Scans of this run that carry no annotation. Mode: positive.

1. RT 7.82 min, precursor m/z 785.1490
264.2688 / 0.43 | 265.2721 / 0.05 | 282.2794 / 0.05 | 586.5903 / 0.17 | 587.5949 / 0.05 | 604.6022 / 0.54 | 605.6049 / 0.19 | 622.6110 / 0.07 | 766.6538 / 1.00 | 767.6579 / 0.51

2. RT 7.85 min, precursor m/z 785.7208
264.2696 / 0.18 | 265.2728 / 0.14 | 575.5959 / 0.03 | 586.5927 / 0.03 | 587.5965 / 0.17 | 589.6110 / 0.03 | 604.6030 / 0.10 | 605.6060 / 0.52 | 623.6168 / 0.08 | 767.6577 / 1.00

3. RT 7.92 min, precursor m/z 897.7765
88.1131 / 0.03 | 184.0737 / 0.07 | 612.6086 / 0.05 | 630.6187 / 0.15 | 712.6294 / 0.15 | 792.6711 / 0.48 | 796.6643 / 0.05 | 810.6774 / 0.22 | 839.7026 / 0.35 | 897.7841 / 1.00

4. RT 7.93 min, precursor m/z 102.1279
58.0702 / 0.03 | 60.0485 / 0.58 | 60.0847 / 0.29 | 74.0990 / 0.03 | 102.1299 / 1.00

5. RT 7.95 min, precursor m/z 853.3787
184.0724 / 0.04 | 395.2439 / 0.04 | 656.6356 / 0.04 | 673.6251 / 0.03 | 794.5772 / 0.03 | 818.6702 / 0.03 | 818.7048 / 0.04 | 835.6784 / 0.12 | 836.7028 / 0.05 | 853.3782 / 1.00

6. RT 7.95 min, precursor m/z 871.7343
184.0730 / 0.18 | 633.6271 / 0.03 | 651.6500 / 0.05 | 674.6460 / 0.13 | 686.6156 / 0.09 | 692.6542 / 0.37 | 813.6846 / 1.00 | 836.7025 / 0.04 | 854.6998 / 0.27 | 871.7291 / 0.97

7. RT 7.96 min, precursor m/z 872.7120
184.0739 / 0.09 | 687.6285 / 0.76 | 693.6572 / 0.03 | 812.5428 / 0.02 | 814.6869 / 0.20 | 855.7095 / 0.03 | 872.7052 / 1.00

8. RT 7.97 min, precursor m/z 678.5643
379.2881 / 0.03 | 381.2997 / 0.26 | 407.3134 / 0.28 | 407.3376 / 0.09 | 563.5482 / 0.04 | 573.4892 / 0.35 | 601.5179 / 0.07 | 660.6188 / 0.05 | 661.5435 / 0.03 | 678.5621 / 1.00

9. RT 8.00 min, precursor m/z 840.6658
184.0742 / 1.00 | 185.0775 / 0.09 | 290.2861 / 0.05 | 630.6179 / 0.04 | 642.6187 / 0.25 | 657.5747 / 0.06 | 660.6302 / 0.29 | 678.6434 / 0.04 | 781.5622 / 0.12 | 822.6819 / 0.88

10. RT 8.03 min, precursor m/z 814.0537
125.0015 / 0.03 | 184.0748 / 1.00 | 284.2960 / 0.03 | 615.6286 / 0.03 | 632.6324 / 0.09 | 633.6372 / 0.53 | 650.6447 / 0.12 | 651.6479 / 0.73 | 795.6799 / 0.10 | 811.0897 / 0.02

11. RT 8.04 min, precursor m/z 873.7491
184.0735 / 0.26 | 687.6265 / 0.08 | 688.6295 / 0.95 | 815.6970 / 1.00

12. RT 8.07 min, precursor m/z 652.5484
355.2840 / 0.23 | 379.2834 / 0.19 | 381.2998 / 0.09 | 383.3132 / 0.05 | 407.3146 / 0.14 | 409.3367 / 0.04 | 547.4697 / 0.20 | 575.5099 / 0.11 | 634.6412 / 0.15 | 652.5488 / 1.00

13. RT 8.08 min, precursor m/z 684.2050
147.0642 / 0.02 | 207.0331 / 0.04 | 221.0842 / 0.06 | 266.9991 / 0.03 | 281.0479 / 0.03 | 341.0198 / 0.19 | 355.0711 / 0.11 | 400.9869 / 0.03 | 429.0891 / 0.29 | 684.2033 / 1.00

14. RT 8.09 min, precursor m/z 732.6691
184.0739 / 1.00 | 313.2778 / 0.07 | 339.2895 / 0.48 | 340.2933 / 0.77 | 341.2955 / 0.51 | 392.2921 / 0.28 | 393.2956 / 0.36 | 394.2994 / 0.27 | 464.2970 / 0.07 | 591.5638 / 0.62

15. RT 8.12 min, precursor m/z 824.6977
262.2541 / 0.02 | 264.2695 / 0.16 | 278.2856 / 0.03 | 626.6236 / 0.13 | 628.6412 / 0.03 | 644.6340 / 0.44 | 662.6411 / 0.06 | 683.5991 / 0.14 | 806.6860 / 1.00 | 824.6890 / 0.60

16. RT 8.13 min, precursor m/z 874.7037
184.0745 / 0.10 | 689.6435 / 0.56 | 816.6473 / 1.00

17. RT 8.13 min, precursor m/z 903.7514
184.0742 / 0.11 | 816.6468 / 1.00 | 844.6599 / 0.05 | 845.6714 / 0.19

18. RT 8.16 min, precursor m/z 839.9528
184.0744 / 0.44 | 264.2696 / 0.07 | 265.2740 / 0.04 | 641.6438 / 0.10 | 656.5710 / 0.06 | 658.6505 / 0.07 | 659.6533 / 0.48 | 677.6644 / 0.22 | 780.5701 / 0.07 | 821.7053 / 1.00

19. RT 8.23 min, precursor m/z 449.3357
59.0642 / 0.71 | 419.3355 / 0.07 | 449.3352 / 1.00

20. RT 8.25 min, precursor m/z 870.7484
59.0634 / 0.08 | 184.0734 / 0.98 | 185.0763 / 0.25 | 186.0775 / 0.08 | 264.2685 / 0.13 | 614.6241 / 0.10 | 632.6345 / 0.42 | 794.6859 / 1.00 | 812.6978 / 0.28 | 867.9133 / 0.07

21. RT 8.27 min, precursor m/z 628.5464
239.2376 / 0.04 | 355.2846 / 0.75 | 383.3158 / 0.25 | 411.3496 / 0.04 | 467.4067 / 0.03 | 495.4379 / 0.02 | 523.4717 / 0.27 | 551.5028 / 0.17 | 593.5515 / 0.02 | 628.5438 / 1.00

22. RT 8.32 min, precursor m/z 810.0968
184.0761 / 0.32 | 264.2701 / 0.23 | 390.2771 / 0.78 | 419.3614 / 0.23 | 421.3705 / 1.00 | 544.3488 / 0.33 | 629.5907 / 0.26 | 669.6083 / 0.73 | 792.6546 / 0.38 | 792.7142 / 0.35

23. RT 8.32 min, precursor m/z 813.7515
184.0741 / 0.10 | 264.2691 / 0.16 | 265.2726 / 0.12 | 614.6244 / 0.07 | 615.6266 / 0.27 | 617.6432 / 0.07 | 632.6348 / 0.22 | 633.6370 / 0.60 | 651.6486 / 0.13 | 795.6890 / 1.00

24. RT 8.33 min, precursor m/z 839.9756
184.0750 / 0.03 | 264.2694 / 0.09 | 265.2737 / 0.06 | 641.6435 / 0.11 | 656.6242 / 0.02 | 658.6514 / 0.06 | 659.6550 / 0.36 | 677.6600 / 0.06 | 780.6187 / 0.03 | 821.7084 / 1.00

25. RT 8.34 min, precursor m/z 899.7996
88.1143 / 0.04 | 184.0742 / 0.04 | 264.2691 / 0.06 | 614.6151 / 0.05 | 632.6358 / 0.20 | 650.6478 / 0.04 | 794.6876 / 0.63 | 812.6935 / 0.39 | 841.7144 / 0.18 | 899.8039 / 1.00

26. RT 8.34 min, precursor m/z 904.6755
184.0721 / 0.11 | 763.6599 / 0.01 | 816.6309 / 0.02 | 816.6793 / 0.01 | 817.6603 / 0.14 | 817.7122 / 0.02 | 817.7357 / 0.02 | 845.6686 / 0.02 | 846.6785 / 0.07 | 904.6803 / 1.00

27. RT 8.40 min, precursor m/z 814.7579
184.0738 / 0.12 | 266.2836 / 0.03 | 284.2950 / 0.06 | 302.3061 / 0.02 | 368.3889 / 0.04 | 616.6360 / 0.05 | 634.6481 / 0.50 | 652.6588 / 1.00 | 796.6940 / 0.15

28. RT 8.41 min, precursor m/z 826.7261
184.0733 / 0.17 | 264.2690 / 0.16 | 278.2840 / 0.08 | 628.6357 / 0.14 | 630.6554 / 0.02 | 646.6483 / 0.55 | 664.6595 / 0.20 | 685.6102 / 0.12 | 808.7001 / 1.00 | 815.6982 / 0.05

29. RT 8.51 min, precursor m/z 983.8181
280.2647 / 0.03 | 282.2796 / 0.42 | 308.2927 / 0.29 | 561.5229 / 0.15 | 587.5400 / 0.27 | 700.5280 / 0.11 | 726.5468 / 0.04 | 966.7867 / 1.00 | 983.8178 / 0.20

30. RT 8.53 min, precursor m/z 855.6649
184.0735 / 0.12 | 661.6131 / 0.02 | 683.5912 / 0.07 | 713.6445 / 0.06 | 714.6471 / 0.82 | 807.5850 / 0.10 | 844.6786 / 0.75 | 845.6804 / 0.08 | 855.6688 / 1.00

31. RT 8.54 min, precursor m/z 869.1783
184.0737 / 1.00 | 685.6031 / 0.12 | 807.5877 / 0.12 | 809.5930 / 0.15 | 834.6093 / 0.11 | 844.6796 / 0.86 | 845.6835 / 0.81 | 866.6627 / 0.99 | 867.6642 / 0.93 | 869.1755 / 0.61

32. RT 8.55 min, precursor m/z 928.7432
184.0742 / 0.09 | 845.6816 / 0.10 | 870.6959 / 1.00 | 928.7498 / 0.25

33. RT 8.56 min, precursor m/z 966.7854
280.2643 / 0.32 | 282.2802 / 0.48 | 308.2961 / 0.54 | 310.3111 / 0.05 | 561.5289 / 0.24 | 587.5362 / 0.20 | 587.5700 / 0.04 | 589.5620 / 0.15 | 700.5287 / 0.05 | 966.7915 / 1.00

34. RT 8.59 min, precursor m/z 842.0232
184.0736 / 1.00 | 264.2679 / 0.05 | 660.6639 / 0.05 | 661.6660 / 0.28 | 678.6722 / 0.05 | 679.6759 / 0.27 | 816.7047 / 0.03 | 823.7155 / 0.46 | 838.6810 / 0.04 | 839.6923 / 0.04

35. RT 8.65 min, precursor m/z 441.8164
86.0981 / 0.03 | 125.0036 / 0.03 | 162.9482 / 0.03 | 163.0172 / 0.04 | 293.1758 / 0.20 | 293.2088 / 0.02 | 321.2123 / 1.00 | 379.2983 / 0.17 | 407.3187 / 0.06 | 441.8163 / 0.24

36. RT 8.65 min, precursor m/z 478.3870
88.1142 / 1.00 | 478.3872 / 0.83

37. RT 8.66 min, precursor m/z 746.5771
184.0735 / 0.79 | 283.2640 / 0.11 | 310.3114 / 0.07 | 339.2878 / 0.06 | 605.5499 / 1.00 | 631.5539 / 0.04 | 631.5776 / 0.07

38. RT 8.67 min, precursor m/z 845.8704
86.0986 / 0.03 | 125.0008 / 0.09 | 184.0740 / 1.00 | 185.0764 / 0.37 | 581.4379 / 0.04 | 842.9828 / 0.22

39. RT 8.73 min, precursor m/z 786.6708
184.0736 / 0.04 | 294.3165 / 0.03 | 307.2997 / 0.05 | 390.2758 / 0.06 | 392.2934 / 0.50 | 395.3530 / 1.00 | 397.3685 / 0.10 | 518.3595 / 0.08 | 645.6187 / 0.37 | 768.6274 / 0.05

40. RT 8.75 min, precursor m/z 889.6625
573.4902 / 0.06 | 574.4929 / 0.09 | 590.4545 / 0.05 | 600.5020 / 0.05 | 704.6655 / 0.15 | 831.6577 / 0.09 | 831.6895 / 0.04 | 854.7278 / 0.29 | 872.7355 / 0.10 | 889.6667 / 1.00

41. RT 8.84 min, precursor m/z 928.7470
184.0737 / 0.08 | 868.6096 / 0.11 | 870.6935 / 1.00 | 928.7472 / 0.20

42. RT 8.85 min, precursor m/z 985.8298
184.0735 / 0.11 | 282.2790 / 0.56 | 310.3138 / 0.12 | 589.5577 / 0.32 | 700.5259 / 0.12 | 870.6987 / 1.00 | 884.6964 / 0.14 | 898.7174 / 0.41 | 968.8019 / 0.75 | 985.8244 / 0.66

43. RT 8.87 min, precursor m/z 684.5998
383.3182 / 0.09 | 384.3198 / 0.16 | 385.3224 / 0.13 | 409.3318 / 0.10 | 410.3345 / 0.26 | 411.3376 / 0.21 | 577.5213 / 0.03 | 578.5242 / 0.10 | 579.5262 / 0.45 | 684.6047 / 1.00

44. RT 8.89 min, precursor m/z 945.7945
184.0737 / 0.07 | 844.6771 / 0.12 | 858.6941 / 1.00 | 945.7953 / 0.11

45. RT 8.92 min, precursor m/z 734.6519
184.0731 / 0.11 | 263.2379 / 0.04 | 435.3477 / 0.81 | 437.3631 / 0.74 | 463.3792 / 0.09 | 547.4748 / 0.04 | 573.4864 / 0.09 | 601.5192 / 1.00 | 629.5478 / 0.02 | 717.6030 / 0.12

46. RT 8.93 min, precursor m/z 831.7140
689.6446 / 0.16 | 690.6465 / 1.00

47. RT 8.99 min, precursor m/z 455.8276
86.0958 / 0.03 | 125.0003 / 0.03 | 321.2098 / 1.00 | 407.3217 / 0.16 | 455.8318 / 0.23

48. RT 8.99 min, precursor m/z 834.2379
184.0702 / 0.05 | 281.0563 / 0.06 | 355.0680 / 0.10 | 356.0707 / 0.05 | 357.0672 / 0.08 | 429.0891 / 0.06 | 430.0959 / 0.06 | 692.6556 / 0.09 | 693.6661 / 0.05 | 834.2386 / 1.00

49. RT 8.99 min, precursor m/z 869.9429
184.0742 / 0.90 | 683.5930 / 0.11 | 711.6292 / 0.08 | 807.5889 / 0.11 | 810.5894 / 0.08 | 844.6877 / 0.72 | 858.6940 / 0.11 | 866.6633 / 1.00 | 866.7168 / 0.11 | 867.6646 / 0.20

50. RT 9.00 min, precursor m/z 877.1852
184.0734 / 0.86 | 185.0773 / 0.35 | 186.0775 / 0.29 | 608.4627 / 0.08 | 689.6420 / 0.13 | 821.5968 / 0.11 | 858.7049 / 0.18 | 859.7027 / 0.44 | 872.7045 / 1.00 | 873.7074 / 0.56

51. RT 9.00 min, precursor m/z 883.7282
184.0735 / 0.10 | 711.6240 / 0.07 | 835.6152 / 0.14 | 872.7089 / 1.00 | 873.7055 / 0.13

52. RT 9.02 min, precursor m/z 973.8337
184.0741 / 0.06 | 872.7099 / 1.00 | 873.7131 / 0.04 | 874.7151 / 0.04 | 973.8276 / 0.14

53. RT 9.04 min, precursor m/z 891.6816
504.3440 / 0.09 | 576.5052 / 0.04 | 590.4540 / 0.08 | 602.5213 / 0.03 | 689.6426 / 0.04 | 707.4995 / 0.04 | 856.7443 / 0.10 | 872.7114 / 0.04 | 874.7551 / 0.04 | 891.6823 / 1.00

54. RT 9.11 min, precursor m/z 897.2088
184.0730 / 1.00 | 691.6504 / 0.25 | 713.6310 / 0.67 | 837.6228 / 0.91 | 838.6270 / 0.27 | 872.7059 / 0.57 | 873.7087 / 0.57 | 894.6923 / 0.61 | 895.6960 / 0.62 | 897.2057 / 0.43

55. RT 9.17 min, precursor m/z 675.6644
360.3528 / 0.26 | 640.6286 / 1.00 | 658.6391 / 0.02 | 675.6661 / 0.11

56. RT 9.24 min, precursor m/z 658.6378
360.3530 / 0.12 | 640.6261 / 1.00 | 658.6432 / 0.12

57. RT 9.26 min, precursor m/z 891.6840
504.3453 / 0.09 | 574.4913 / 0.13 | 576.5067 / 0.10 | 578.5216 / 0.10 | 590.4554 / 0.10 | 592.5022 / 0.12 | 600.5068 / 0.10 | 602.5214 / 0.17 | 856.7458 / 0.73 | 891.6849 / 1.00

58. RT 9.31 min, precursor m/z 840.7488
184.0743 / 0.04 | 543.4419 / 0.02 | 549.4871 / 0.98 | 551.5027 / 1.00 | 567.4926 / 0.05 | 569.4461 / 0.02 | 575.4995 / 0.03 | 805.7313 / 0.15 | 823.7375 / 0.24 | 840.7590 / 0.37

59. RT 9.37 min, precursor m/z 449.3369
59.0634 / 0.53 | 305.2461 / 0.03 | 321.2062 / 0.02 | 336.1933 / 0.01 | 366.1834 / 0.01 | 366.2212 / 0.05 | 449.3415 / 1.00

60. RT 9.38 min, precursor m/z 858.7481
184.0742 / 0.33 | 601.5185 / 0.02 | 717.6757 / 1.00 | 855.9470 / 0.03

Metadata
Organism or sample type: Mus musculus
Study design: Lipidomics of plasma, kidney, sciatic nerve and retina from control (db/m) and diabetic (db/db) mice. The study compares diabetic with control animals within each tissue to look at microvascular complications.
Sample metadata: material: sciatic nerve; enos background: +/+; health: control; genotype: db/m
Data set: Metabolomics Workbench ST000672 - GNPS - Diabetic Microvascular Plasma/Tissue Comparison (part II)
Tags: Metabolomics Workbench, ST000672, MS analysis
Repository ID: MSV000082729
